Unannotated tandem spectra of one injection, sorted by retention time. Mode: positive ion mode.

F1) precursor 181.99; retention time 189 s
mz,intensity
133.98,100
134.94,81
101.95,79
152.95,74
138.96,73
122.95,64
135.95,52
163.96,49
116.93,48
142.99,47

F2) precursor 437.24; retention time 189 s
mz,intensity
437.24,100
416.22,30
303.69,24
282.91,22
338.34,21
212.15,21
271.21,21
312.94,20
324.87,20
375.32,20

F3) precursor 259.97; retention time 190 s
mz,intensity
236.95,100
200.93,78
218.94,44
254.96,35
212.92,34
124.97,33
217.92,32
230.94,29
252.95,28
237.00,26

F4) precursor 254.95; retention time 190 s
mz,intensity
200.93,100
252.94,85
185.91,76
216.93,76
234.95,58
240.44,53
165.93,52
218.94,51
208.93,50
179.97,49

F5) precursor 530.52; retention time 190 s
mz,intensity
519.02,100
507.01,87
511.54,69
448.80,65
427.33,63
454.84,63
416.61,62
379.11,60
436.80,60
414.31,58

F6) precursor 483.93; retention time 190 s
mz,intensity
482.27,100
481.26,53
388.89,50
330.93,45
477.76,39
455.85,39
120.08,38
340.90,36
445.85,35
362.53,33

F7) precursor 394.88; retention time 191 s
mz,intensity
157.06,100
123.12,75
329.54,74
290.44,65
296.93,65
207.12,64
253.87,63
310.87,63
323.86,62
323.90,61

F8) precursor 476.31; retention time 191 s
mz,intensity
133.09,100
473.32,68
367.84,67
202.08,65
395.83,64
342.38,60
434.86,59
120.08,58
387.87,57
123.12,56

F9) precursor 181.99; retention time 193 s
mz,intensity
140.96,100
122.95,84
158.97,52
122.10,41
115.97,37
174.98,37
97.00,37
116.93,37
118.94,36
124.97,35

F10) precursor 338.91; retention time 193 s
mz,intensity
314.91,100
299.90,92
295.90,68
302.88,64
266.88,55
290.91,52
298.90,52
301.90,52
279.92,51
278.89,49

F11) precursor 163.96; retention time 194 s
mz,intensity
133.98,100
115.97,58
124.97,55
88.95,49
142.98,48
106.96,40
163.96,27
140.03,22
153.97,21
147.96,20

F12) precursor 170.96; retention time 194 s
mz,intensity
116.93,100
134.94,79
152.95,46
170.97,45
148.95,33
97.96,33
88.96,30
134.98,27
118.92,26
142.99,26

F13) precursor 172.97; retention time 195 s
mz,intensity
133.98,100
138.95,91
124.97,89
134.95,70
106.96,67
156.96,65
150.02,59
134.97,49
125.48,49
136.48,47

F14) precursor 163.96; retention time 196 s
mz,intensity
133.98,100
116.93,62
124.98,51
142.99,37
106.96,32
134.94,29
135.98,23
126.98,22
98.00,21
127.95,21

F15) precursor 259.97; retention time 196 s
mz,intensity
200.93,100
236.95,96
218.94,84
101.95,53
198.92,48
254.96,42
182.92,40
234.94,38
231.93,37
174.96,28

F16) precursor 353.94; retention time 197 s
mz,intensity
212.92,100
312.91,63
230.94,60
294.90,51
110.07,42
242.89,42
232.93,41
301.84,41
260.92,40
261.92,39

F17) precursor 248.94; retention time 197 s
mz,intensity
201.95,100
212.92,66
116.93,56
155.92,53
140.96,52
173.93,52
236.95,52
200.93,51
172.97,50
175.01,48

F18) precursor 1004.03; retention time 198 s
mz,intensity
943.99,100
945.00,34
796.93,28
726.33,22
820.81,18
945.11,16
762.11,15
946.98,15
759.30,14
831.18,14

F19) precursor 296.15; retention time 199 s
mz,intensity
214.91,100
215.90,93
212.00,89
140.91,75
255.92,72
224.90,69
228.07,68
242.92,68
251.92,68
273.45,66

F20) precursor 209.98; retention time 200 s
mz,intensity
133.98,100
124.97,98
158.97,70
140.96,69
194.91,59
97.96,50
176.98,48
116.93,47
168.97,44
122.95,43

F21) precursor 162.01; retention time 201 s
mz,intensity
124.97,100
115.97,76
133.98,73
134.94,60
146.09,49
152.99,37
135.10,36
97.96,35
106.96,35
136.98,35

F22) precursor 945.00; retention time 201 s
mz,intensity
944.99,100
753.73,38
762.68,36
107.97,31
836.64,30
872.22,29
768.66,28
928.55,27
775.70,24
784.70,17

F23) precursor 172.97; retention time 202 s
mz,intensity
156.96,100
133.98,85
152.95,84
116.93,64
142.99,55
132.00,50
88.95,42
138.95,41
134.94,41
170.97,41

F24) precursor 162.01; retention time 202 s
mz,intensity
133.98,100
115.97,82
97.96,80
142.99,70
104.01,67
152.95,56
98.46,46
120.94,46
134.48,44
107.47,43

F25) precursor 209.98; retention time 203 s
mz,intensity
142.98,100
115.97,100
133.98,82
124.97,78
106.96,64
140.96,53
158.97,53
176.98,50
186.97,44
152.95,32

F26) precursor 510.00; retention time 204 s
mz,intensity
388.89,100
389.90,87
390.23,60
457.27,60
129.11,58
459.82,58
235.11,57
400.28,57
389.87,56
348.88,54

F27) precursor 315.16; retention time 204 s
mz,intensity
315.16,100
269.92,31
232.93,22
283.40,20
183.07,20
214.92,20
233.91,19
222.89,19
227.10,19
239.95,18

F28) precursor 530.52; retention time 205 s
mz,intensity
498.49,100
242.10,62
281.42,59
454.84,59
480.49,59
328.90,58
471.42,58
378.51,56
424.99,56
499.00,53

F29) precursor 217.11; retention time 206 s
mz,intensity
191.95,100
200.00,63
154.96,58
127.94,50
184.96,50
185.46,50
200.94,46
132.98,44
204.46,43
104.01,42

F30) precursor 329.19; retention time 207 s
mz,intensity
262.93,100
232.94,66
177.11,60
264.92,51
222.90,45
240.91,45
284.90,44
245.93,41
188.10,40
218.89,40

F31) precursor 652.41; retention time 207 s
mz,intensity
133.09,100
177.11,61
258.11,61
635.37,41
437.18,41
333.89,38
357.18,38
375.18,36
253.86,35
147.11,34

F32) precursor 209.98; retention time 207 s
mz,intensity
133.98,100
194.91,90
140.96,64
106.97,55
124.97,50
97.96,47
115.97,47
172.97,45
134.95,43
122.95,42

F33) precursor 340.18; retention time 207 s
mz,intensity
340.18,100
296.92,75
252.91,64
288.90,50
260.91,42
291.41,37
268.40,36
181.96,35
283.92,34
222.89,33

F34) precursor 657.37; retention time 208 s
mz,intensity
657.37,100
368.93,10
496.75,10
367.39,9
120.08,9
515.29,9
461.31,9
314.18,8
429.34,8
500.78,8

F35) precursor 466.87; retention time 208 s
mz,intensity
465.27,100
292.90,79
465.27,67
370.88,64
396.86,51
358.46,49
282.95,49
314.85,47
320.88,46
357.90,45

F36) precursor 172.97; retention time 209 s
mz,intensity
138.95,100
124.97,86
97.96,43
134.94,42
132.00,41
133.98,39
156.96,38
153.95,37
152.96,35
140.95,25

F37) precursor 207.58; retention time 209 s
mz,intensity
140.96,100
176.99,98
107.08,88
186.96,86
158.97,75
167.96,67
161.97,62
168.96,60
194.91,60
183.95,54

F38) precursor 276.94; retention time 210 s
mz,intensity
180.95,100
133.97,48
236.95,48
198.96,47
152.95,45
230.93,45
134.94,44
162.94,43
216.94,42
252.93,41

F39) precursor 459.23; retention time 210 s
mz,intensity
235.12,100
380.89,68
422.88,58
382.85,57
221.13,55
362.19,54
431.32,54
107.06,52
166.06,52
396.90,52

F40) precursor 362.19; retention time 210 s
mz,intensity
362.19,100
338.91,15
292.91,10
302.89,9
339.91,8
310.92,7
311.40,7
345.25,7
320.90,7
298.68,7

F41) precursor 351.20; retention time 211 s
mz,intensity
177.11,100
133.09,80
239.98,75
284.22,69
233.90,66
339.40,66
281.85,65
289.85,65
291.40,65
278.90,64

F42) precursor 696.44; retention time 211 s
mz,intensity
133.09,100
177.11,52
371.24,36
543.80,35
178.11,34
175.10,33
502.78,32
339.18,30
490.71,30
457.29,30

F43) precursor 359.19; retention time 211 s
mz,intensity
359.19,100
290.90,94
338.91,61
350.17,61
234.94,56
204.45,54
313.40,53
282.91,50
299.91,48
321.03,48

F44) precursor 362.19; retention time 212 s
mz,intensity
320.90,100
302.89,79
303.89,53
297.90,50
362.19,50
275.39,47
331.40,45
240.12,44
255.88,44
251.91,43

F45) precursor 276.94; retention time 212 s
mz,intensity
152.95,100
134.95,98
230.93,73
162.94,71
232.94,66
198.93,61
116.93,58
214.11,58
248.42,52
158.93,50

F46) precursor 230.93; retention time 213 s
mz,intensity
98.00,100
191.94,97
212.92,82
200.95,62
142.98,54
195.77,54
118.93,51
179.91,51
190.92,51
138.41,51

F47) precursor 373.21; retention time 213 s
mz,intensity
133.09,100
329.89,76
180.95,65
354.89,64
144.08,61
177.11,58
341.90,48
305.86,47
298.48,46
282.86,45

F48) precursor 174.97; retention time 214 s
mz,intensity
156.96,100
158.97,83
138.95,82
134.94,77
140.96,70
174.98,66
143.49,53
89.45,51
116.93,46
88.95,44

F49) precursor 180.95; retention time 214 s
mz,intensity
116.93,100
158.97,68
101.95,55
97.97,51
150.96,39
122.03,37
121.97,35
121.04,34
121.06,34
109.08,33

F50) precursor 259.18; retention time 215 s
mz,intensity
236.95,100
218.94,68
200.93,58
216.12,56
254.96,55
229.13,43
215.12,43
259.18,35
101.95,33
115.97,31

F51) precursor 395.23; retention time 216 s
mz,intensity
144.08,100
133.09,91
166.09,45
221.14,40
177.12,31
274.93,29
254.88,28
308.50,28
317.39,28
375.89,27

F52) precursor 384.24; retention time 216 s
mz,intensity
177.11,100
269.92,86
313.21,78
362.89,75
303.91,65
336.89,63
353.38,62
300.40,59
124.08,58
268.97,58

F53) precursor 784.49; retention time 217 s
mz,intensity
221.14,100
624.31,87
568.05,82
133.09,76
177.11,66
767.48,64
117.09,60
309.20,57
503.33,55
648.69,55

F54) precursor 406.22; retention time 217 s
mz,intensity
406.22,100
144.07,10
133.08,7
318.88,6
396.14,6
350.68,6
317.32,6
321.88,6
406.51,6
292.85,5

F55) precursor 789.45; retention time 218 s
mz,intensity
789.45,100
727.63,19
526.20,19
615.73,19
628.75,19
530.78,18
523.73,18
736.38,17
380.54,17
639.86,17

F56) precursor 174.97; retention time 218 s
mz,intensity
174.97,100
116.93,62
138.95,58
156.96,55
142.99,43
158.97,34
105.00,24
143.99,23
144.96,22
119.94,21

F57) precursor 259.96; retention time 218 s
mz,intensity
200.93,100
236.95,59
234.95,38
133.98,38
237.95,34
216.95,31
218.94,31
254.96,31
182.91,30
194.91,25

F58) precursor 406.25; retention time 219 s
mz,intensity
133.09,100
124.58,71
406.22,66
177.11,53
352.33,43
146.09,41
308.11,41
338.90,39
315.87,38
344.37,38

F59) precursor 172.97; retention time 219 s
mz,intensity
156.97,100
132.00,97
133.98,71
116.93,58
134.94,56
152.96,43
115.97,40
142.99,39
143.48,38
172.97,37

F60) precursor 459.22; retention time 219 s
mz,intensity
436.22,100
436.72,60
428.23,28
414.20,27
414.70,24
437.22,18
189.05,14
233.07,13
321.95,13
286.35,12

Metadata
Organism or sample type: Homo sapiens
Mass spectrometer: maXis
Preparation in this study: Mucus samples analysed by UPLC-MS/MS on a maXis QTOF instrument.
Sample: material: sinus mucus
Project: CF sinusitis samples
Tags: cystic fibrosis, sinusitis, sputum
